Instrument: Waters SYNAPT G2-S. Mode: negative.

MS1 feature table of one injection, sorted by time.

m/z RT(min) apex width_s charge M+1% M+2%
316.874 0.72 2.7e2 14 - - -
136.933 0.72 2.5e2 10 - - -
203.983 0.74 4.3e2 7 - - -
61.989 0.74 3.6e2 6 - - -
436.876 0.74 2.8e2 11 - - -
420.810 0.77 2.9e2 24 - - -
395.028 0.79 6.7e2 5 - - -
431.004 0.79 6.4e2 5 - - -
566.814 0.79 5.5e2 3 - - -
87.009 0.79 3.5e2 6 - - -
164.895 0.79 2.0e2 8 - - -
561.036 0.80 7.0e2 4 - - -
490.008 0.80 6.9e2 5 - - -
161.046 0.80 6.1e2 5 - - -
431.139 0.80 3.9e2 5 - - -
119.035 0.80 3.7e2 4 - - -
195.913 0.80 3.3e2 6 - - -
654.847 0.80 3.2e2 8 - - -
428.899 0.80 2.4e2 4 - - -
466.888 0.80 2.2e2 8 - - -
308.897 0.82 4.1e2 5 - - -
196.905 0.84 2.7e2 9 - - -
234.871 0.85 6.3e2 17 - - -
261.889 0.85 4.0e2 10 - - -
524.885 0.87 6.4e2 8 - - -
434.919 0.87 5.7e2 6 - - -
456.900 0.89 6.7e2 6 - - -
666.836 0.89 6.5e2 6 - - -
462.877 0.89 6.3e2 9 - - -
254.917 0.89 6.2e2 14 - - -
598.852 0.89 6.1e2 7 - - -
754.772 0.89 5.2e2 8 - - -
530.863 0.89 4.9e2 14 - - -
186.930 0.89 4.3e2 16 - - -
578.865 0.89 4.2e2 13 - - -
308.914 0.89 4.2e2 7 - - -
494.910 0.89 3.9e2 7 - - -
568.831 0.89 3.8e2 9 - - -
550.810 0.89 3.5e2 13 - - -
444.891 0.89 3.0e2 10 - - -
586.855 0.91 6.2e2 16 - - -
650.866 0.91 6.0e2 8 - - -
332.879 0.91 5.5e2 10 - - -
178.880 0.91 5.4e2 9 - - -
376.907 0.91 4.6e2 6 - - -
580.841 0.91 4.2e2 20 - - -
528.861 0.91 2.5e2 8 - - -
245.878 0.91 2.4e2 12 - - -
582.785 0.91 2.3e2 20 - - -
576.861 0.92 5.7e2 6 - - -
162.956 0.92 5.5e2 7 - - -
248.901 0.92 5.2e2 5 - - -
102.949 0.92 5.1e2 9 - - -
476.809 0.92 5.0e2 5 - - -
524.847 0.92 4.2e2 7 - - -
476.841 0.92 4.2e2 13 - - -
326.925 0.92 3.5e2 6 - - -
292.890 0.92 3.4e2 22 - - -
408.856 0.92 3.1e2 6 - - -
150.938 0.92 3.0e2 8 - - -
152.915 0.92 2.3e2 19 - - -
816.679 0.92 2.1e2 7 - - -
196.921 0.95 6.2e2 25 - - -
456.859 0.95 5.6e2 7 - - -
650.772 0.95 4.7e2 11 - - -
408.820 0.95 4.4e2 7 - - -
157.872 0.95 3.8e2 23 - - -
664.799 0.95 3.0e2 11 - - -
352.859 0.95 2.9e2 10 - - -
294.829 0.95 2.7e2 5 - - -
560.795 0.95 2.6e2 5 - - -
328.902 0.97 4.8e2 23 - - -
167.918 0.97 2.6e2 12 - - -
260.930 0.99 5.0e2 6 - - -
397.859 0.99 3.1e2 6 - - -
284.931 0.99 3.0e2 7 - - -
475.836 0.99 2.8e2 6 - - -
428.900 1.00 5.1e2 4 - - -
155.874 1.00 4.0e2 16 - - -
352.918 1.00 3.3e2 9 - - -
308.098 1.00 3.0e2 15 - - -
600.850 1.00 2.0e2 5 - - -
496.947 1.02 5.0e2 8 - - -
315.901 1.02 3.4e2 5 - - -
532.861 1.02 3.1e2 6 - - -
474.861 1.02 2.7e2 6 - - -
245.896 1.02 2.6e2 21 - - -
237.923 1.04 5.8e2 5 - - -
422.942 1.05 6.7e2 7 - - -
350.943 1.05 4.0e2 5 - - -
170.962 1.05 3.1e2 6 - - -
256.939 1.05 3.0e2 7 - - -
354.956 1.07 5.0e2 9 - - -
632.920 1.07 4.1e2 8 - - -
392.910 1.07 3.9e2 8 - - -
256.236 1.07 3.9e2 80 - - -
444.874 1.09 4.0e2 9 - - -
234.871 1.09 3.6e2 10 - - -
320.851 1.09 3.2e2 33 - - -
528.828 1.11 5.5e2 9 - - -
